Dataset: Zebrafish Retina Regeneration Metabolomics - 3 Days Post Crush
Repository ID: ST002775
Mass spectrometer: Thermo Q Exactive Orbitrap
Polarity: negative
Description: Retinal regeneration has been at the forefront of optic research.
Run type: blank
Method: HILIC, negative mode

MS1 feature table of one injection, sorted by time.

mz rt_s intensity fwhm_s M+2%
100.932 379 2.6e4 27 -
155.065 379 2.4e4 7 -
152.986 380 1.9e5 4 -
175.024 380 3.4e4 21 -
172.106 380 3.1e4 22 -
316.983 380 2.8e4 24 -
294.951 380 2.3e4 12 -
250.982 381 6.8e4 71 -
150.067 381 3.2e4 52 -
313.907 381 2.9e4 7 -
136.040 381 2.5e4 10 -
162.086 381 2.2e4 9 -
513.840 382 3.8e4 89 -
193.098 382 3.5e4 65 -
269.249 382 3.1e4 36 -
236.066 382 2.6e4 15 -
430.870 383 4.4e4 217 -
124.007 383 3.4e4 64 -
92.927 383 2.8e4 13 -
160.892 383 2.5e4 10 -
145.014 384 4.0e4 25 -
90.009 384 3.6e4 58 -
161.108 384 2.9e4 13 -
124.040 384 2.3e4 9 -
317.942 385 5.5e4 88 -
132.953 385 5.3e4 6 -
194.901 385 4.2e4 10 -
373.898 385 3.5e4 89 -
447.850 385 3.1e4 19 -
201.113 385 2.8e4 15 -
447.904 385 2.7e4 28 -
126.019 385 2.4e4 21 -
161.045 386 8.7e4 7 -
143.034 386 3.2e4 45 -
158.935 386 2.4e4 17 -
389.857 386 2.3e4 10 -
211.931 387 8.3e4 16 -
247.171 387 3.0e4 14 -
452.928 387 2.5e4 7 -
374.950 388 4.6e4 109 -
88.039 388 3.0e4 14 -
254.883 388 2.7e4 20 -
594.844 388 2.3e4 9 -
78.918 389 3.0e4 58 -
368.818 389 2.4e4 10 -
234.983 389 2.0e4 9 -
215.033 390 5.9e4 4 -
394.906 390 4.3e4 18 -
116.930 391 1.6e5 8 -
179.056 391 3.8e4 4 -
105.045 391 2.7e4 5 -
258.978 391 2.4e4 13 -
452.906 391 2.2e4 7 -
448.826 392 5.9e4 91 -
337.949 392 3.6e4 70 -
392.906 393 2.0e5 110 -
145.061 393 1.5e5 30 -
294.943 393 1.1e5 150 -
115.003 393 1.0e5 6 -
125.035 393 3.0e4 20 -
179.997 393 2.9e4 17 -
586.771 393 2.8e4 50 -
514.837 393 2.6e4 5 -
211.931 394 8.7e4 7 -
130.050 394 4.9e4 8 -
526.804 394 3.5e4 21 -
450.822 394 3.2e4 43 -
373.866 395 7.1e4 87 -
289.909 396 7.5e4 101 -
509.814 396 4.3e4 111 -
174.934 396 3.4e4 52 -
195.051 396 3.1e4 18 -
233.983 396 2.6e4 35 -
161.108 396 2.4e4 4 -
205.160 396 2.4e4 14 -
99.925 397 1.5e5 24 -
268.902 397 9.7e4 171 -
346.880 397 9.1e4 131 -
336.952 397 5.4e4 102 -
278.001 397 4.8e4 111 -
172.953 397 3.4e4 8 -
165.055 397 3.4e4 224 -
252.979 397 3.1e4 29 -
100.925 397 2.3e4 9 -
391.909 398 9.7e4 147 -
332.885 398 6.9e4 90 -
74.024 398 2.9e4 13 -
102.055 398 2.7e4 16 -
256.962 399 2.2e5 59 -
76.969 399 8.1e4 195 -
235.922 399 6.8e4 125 -
527.802 399 3.3e4 31 -
183.102 399 2.8e4 10 -
214.049 401 1.4e5 5 -
248.974 401 1.0e5 70 -
435.862 401 8.0e4 102 -
294.896 401 4.5e4 110 -
351.869 401 3.6e4 9 -
88.003 401 2.8e4 9 -
452.819 401 2.2e4 5 -
233.103 402 7.3e4 9 -
146.053 402 4.5e4 73 -
136.990 403 2.1e5 243 -
160.937 403 8.8e4 7 -
194.910 403 4.9e4 15 -
426.844 403 4.5e4 103 -
163.024 403 2.7e4 15 -
233.979 404 1.3e5 201 -
218.964 404 5.5e4 149 -
450.844 404 3.3e4 57 -
364.890 405 2.1e5 143 -
99.925 405 1.3e5 13 -
369.872 405 8.2e4 180 -
132.954 405 6.2e4 10 -
154.998 405 4.2e4 127 -
156.027 405 3.4e4 18 -
313.907 405 2.6e4 39 -
448.847 406 1.6e5 95 -
413.930 406 5.9e4 71 -
232.919 406 4.5e4 52 -
194.901 406 4.1e4 18 -
120.019 406 3.1e4 103 -
354.856 406 3.1e4 38 -
254.883 406 2.4e4 5 -
158.935 406 2.1e4 9 -
293.946 407 1.6e5 138 -
353.858 407 4.6e4 128 -
194.910 407 4.4e4 7 -
119.036 407 3.5e4 6 -
247.171 407 2.7e4 13 -
160.937 408 8.0e4 17 -
470.829 408 5.8e4 86 -
510.811 408 3.9e4 36 -
310.912 408 2.8e4 64 -
104.034 409 5.2e4 26 -
314.874 409 3.0e4 25 -
107.044 410 2.0e5 24 -
155.946 410 6.9e4 170 -
392.852 410 4.2e4 105 -
335.939 410 3.8e4 67 -
186.158 410 2.8e4 20 -
432.834 411 5.4e4 102 -
376.892 411 5.1e4 108 -
192.988 411 4.6e4 18 -
270.899 411 4.5e4 129 -
189.048 411 4.2e4 19 -
172.106 411 4.0e4 122 -
316.983 411 2.9e4 15 -
262.990 412 1.5e5 82 -
363.094 412 9.3e4 12 -
446.850 412 8.5e4 152 -
449.847 412 5.4e4 91 -
260.975 412 3.5e4 10 -
110.984 413 1.3e5 34 -
431.836 413 7.9e4 91 -
393.906 413 6.1e4 106 -
371.924 413 5.7e4 102 -
412.826 413 5.4e4 113 -
340.968 413 4.3e4 77 -
281.011 413 3.8e4 17 -
182.988 414 2.2e5 109 -
372.921 414 4.2e4 102 -
326.952 414 3.2e4 45 -
133.040 414 3.1e4 46 -
78.918 414 3.1e4 22 -
157.061 414 2.8e4 28 -
352.859 415 2.0e5 133 -
512.840 415 1.1e5 98 -
132.954 415 6.7e4 13 -
436.859 415 5.8e4 89 -
130.058 415 3.3e4 67 -
233.983 415 3.3e4 34 -
232.976 415 3.2e4 51 -
452.928 415 2.7e4 14 -
143.034 415 2.5e4 17 -
348.867 416 1.3e5 192 -
174.962 416 1.1e5 187 -
572.807 416 8.3e4 89 -
494.830 416 6.2e4 90 -
232.931 416 4.1e4 58 -
159.893 416 3.4e4 17 -
271.999 416 3.3e4 22 -
116.021 416 3.1e4 37 -
312.954 416 2.9e4 18 -
99.925 417 1.4e5 9 -
366.887 417 9.6e4 138 -
258.975 417 7.3e4 160 -
348.877 417 4.6e4 124 -
161.108 417 3.0e4 9 -
295.889 418 5.1e4 92 -
195.910 418 2.9e4 15 -
186.158 418 2.7e4 19 -
88.003 418 2.6e4 19 -
175.954 418 2.5e4 10 -
205.160 418 2.5e4 7 -
183.102 418 2.4e4 8 -
490.804 419 4.0e4 26 -
172.953 419 3.8e4 25 -
428.786 419 3.6e4 18 -
124.007 419 3.3e4 32 -
